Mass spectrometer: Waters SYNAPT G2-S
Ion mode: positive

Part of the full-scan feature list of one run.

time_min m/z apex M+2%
9.63 696.009 6.9e3 -
9.63 590.428 5.9e3 -
9.63 1136.876 5.8e3 -
9.63 1041.634 5.4e3 -
9.63 683.432 5.0e3 -
9.63 570.810 4.8e3 -
9.63 644.351 4.7e3 -
9.63 809.406 4.5e3 -
9.63 826.422 4.3e3 -
9.63 590.318 4.1e3 -
9.63 1141.831 4.1e3 -
9.63 833.508 3.9e3 -
9.63 894.549 3.4e3 -
9.65 633.340 1.2e4 -
9.65 781.392 7.4e3 -
9.65 942.526 6.7e3 -
9.65 876.530 6.5e3 -
9.65 698.486 6.3e3 -
9.65 620.363 5.2e3 -
9.65 1029.575 5.1e3 -
9.65 622.325 4.6e3 -
9.65 870.447 4.6e3 -
9.65 721.355 4.5e3 -
9.65 1017.534 4.5e3 -
9.65 904.732 3.6e3 -
9.65 669.951 3.3e3 -
9.67 849.519 1.1e4 -
9.67 705.382 8.3e3 -
9.67 749.408 7.8e3 -
9.67 793.564 5.1e3 -
9.67 565.354 5.0e3 -
9.67 622.840 4.7e3 -
9.67 765.380 4.5e3 -
9.67 765.532 4.4e3 -
9.67 578.814 4.4e3 -
9.67 614.335 4.3e3 -
9.67 885.455 4.1e3 -
9.67 1002.527 4.0e3 -
9.67 559.825 3.7e3 -
9.67 925.513 3.5e3 -
9.67 838.464 3.3e3 -
9.69 853.470 1.8e4 -
9.69 809.444 1.8e4 -
9.69 545.818 1.0e4 -
9.69 985.548 8.8e3 -
9.69 913.470 8.1e3 -
9.69 997.608 6.5e3 -
9.69 590.345 5.7e3 -
9.69 537.812 4.9e3 -
9.69 556.801 4.3e3 -
9.69 600.309 4.1e3 -
9.69 518.278 3.6e3 -
9.69 779.549 3.5e3 -
9.69 899.504 3.4e3 -
9.70 553.390 4.2e4 -
9.70 600.326 6.6e3 -
9.70 592.321 5.8e3 -
9.70 545.288 4.5e3 -
9.72 567.831 9.9e3 -
9.72 548.295 8.2e3 -
9.72 526.282 8.0e3 -
9.72 641.874 5.8e3 -
9.72 915.698 4.4e3 -
9.72 694.381 4.4e3 -
9.72 496.264 4.3e3 -
9.72 474.252 4.0e3 -
9.72 584.380 3.4e3 -
9.74 897.496 1.6e4 -
9.74 570.308 7.8e3 -
9.74 546.319 7.1e3 -
9.74 578.314 5.9e3 -
9.74 1046.589 5.0e3 -
9.74 794.438 3.7e3 -
9.75 523.804 9.8e3 -
9.75 610.185 8.9e3 -
9.75 939.699 5.0e3 -
9.75 1097.804 4.5e3 -
9.75 941.720 4.1e3 -
9.75 869.720 4.1e3 -
9.75 759.646 3.4e3 -
9.77 973.726 3.4e4 29
9.77 950.729 2.4e4 16
9.77 965.701 1.5e4 32
9.77 944.770 1.4e4 25
9.77 853.623 1.1e4 -
9.77 923.709 9.1e3 31
9.77 771.647 7.2e3 -
9.77 831.641 6.8e3 -
9.77 504.269 6.4e3 -
9.77 553.822 5.6e3 -
9.77 526.784 5.4e3 -
9.77 1092.851 5.3e3 -
9.77 947.710 5.3e3 -
9.77 493.787 5.0e3 -
9.77 999.741 4.7e3 -
9.77 556.300 4.2e3 -
9.77 797.662 4.1e3 -
9.77 521.328 3.5e3 -
9.79 989.700 1.6e4 37
9.79 968.770 1.6e4 32
